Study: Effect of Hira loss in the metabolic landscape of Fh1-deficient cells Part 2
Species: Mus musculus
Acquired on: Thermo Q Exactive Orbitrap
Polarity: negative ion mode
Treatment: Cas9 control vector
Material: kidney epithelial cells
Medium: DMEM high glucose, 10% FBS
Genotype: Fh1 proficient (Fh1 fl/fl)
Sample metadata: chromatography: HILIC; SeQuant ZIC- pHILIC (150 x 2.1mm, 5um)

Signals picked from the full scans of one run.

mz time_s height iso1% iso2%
259.023 727 2.9e5 - -
242.991 727 1.1e5 - -
545.982 727 9.5e4 - -
277.033 727 9.0e4 - -
329.005 728 2.9e5 - -
116.929 728 2.6e5 - -
178.884 728 2.2e5 - -
503.960 728 1.8e5 - -
405.983 730 3.6e5 - -
130.087 730 3.1e5 - -
621.976 730 2.2e5 - -
93.019 730 1.2e5 - -
149.097 730 1.1e5 - -
573.967 730 1.0e5 - -
197.895 731 5.0e5 - -
96.976 731 3.9e5 - -
96.978 731 3.8e5 - -
280.036 731 3.5e5 - -
406.035 731 3.1e5 - -
308.006 731 2.8e5 - -
75.009 731 2.6e5 - -
118.952 731 2.5e5 - -
194.900 731 2.2e5 - -
378.013 731 1.7e5 - -
255.913 731 1.4e5 - -
145.062 731 1.4e5 - -
308.058 732 8.9e5 - -
236.903 732 4.2e5 - -
742.333 732 2.2e5 - -
475.990 732 1.8e5 - -
889.299 732 1.4e5 - -
73.233 732 7.7e4 - -
782.809 733 6.1e5 - -
85.030 733 5.6e5 - -
97.974 733 4.5e5 - -
219.062 733 2.8e5 - -
880.785 733 2.5e5 - -
398.886 733 7.2e4 - -
684.832 735 8.4e5 - -
392.905 735 3.3e5 - -
791.321 735 3.1e5 - -
504.012 735 3.0e5 - -
198.918 735 2.9e5 - -
246.073 735 2.6e5 - -
490.881 735 1.7e5 - -
523.999 736 7.9e5 18 -
96.980 736 7.3e5 - -
96.975 736 5.9e5 - -
96.981 736 3.7e5 - -
404.054 736 3.5e5 - -
194.961 736 3.0e5 - -
194.921 736 2.4e5 - -
78.956 736 2.3e5 - -
176.948 736 1.6e5 - -
195.020 736 1.4e5 - -
176.950 736 1.3e5 - -
221.060 737 6.7e5 - -
840.311 737 3.5e5 - -
132.946 737 2.5e5 - -
319.037 737 2.4e5 - -
322.045 737 2.3e5 - -
221.118 737 2.3e5 - -
251.165 737 2.1e5 - -
194.932 739 2.3e5 - -
214.071 739 1.6e5 - -
194.967 739 1.1e5 - -
96.979 740 2.9e5 - -
297.047 740 1.9e5 - -
71.014 740 1.9e5 - -
336.062 740 1.8e5 - -
136.962 740 1.4e5 - -
132.998 741 2.6e5 - -
133.031 741 2.0e5 - -
133.055 741 1.4e5 - -
166.051 741 1.4e5 - -
87.009 742 6.1e5 - -
74.025 742 2.3e5 - -
534.805 742 1.9e5 - -
72.993 742 1.5e5 - -
275.022 744 8.7e5 - -
203.067 744 4.7e5 - -
274.025 744 2.7e5 - -
71.014 745 5.7e5 - -
80.965 745 3.4e5 - -
601.989 745 2.2e5 - -
122.033 745 1.5e5 - -
346.056 745 1.2e5 - -
436.828 745 1.1e5 - -
140.035 745 9.6e4 - -
261.038 746 6.2e5 - -
129.056 746 4.3e5 - -
98.967 746 3.3e5 - -
133.006 746 2.8e5 - -
133.024 746 1.5e5 - -
176.943 746 1.3e5 - -
117.056 746 1.2e5 - -
199.134 746 9.6e4 - -
445.053 746 9.2e4 - -
421.006 747 1.6e5 - -
123.902 747 1.3e5 - -
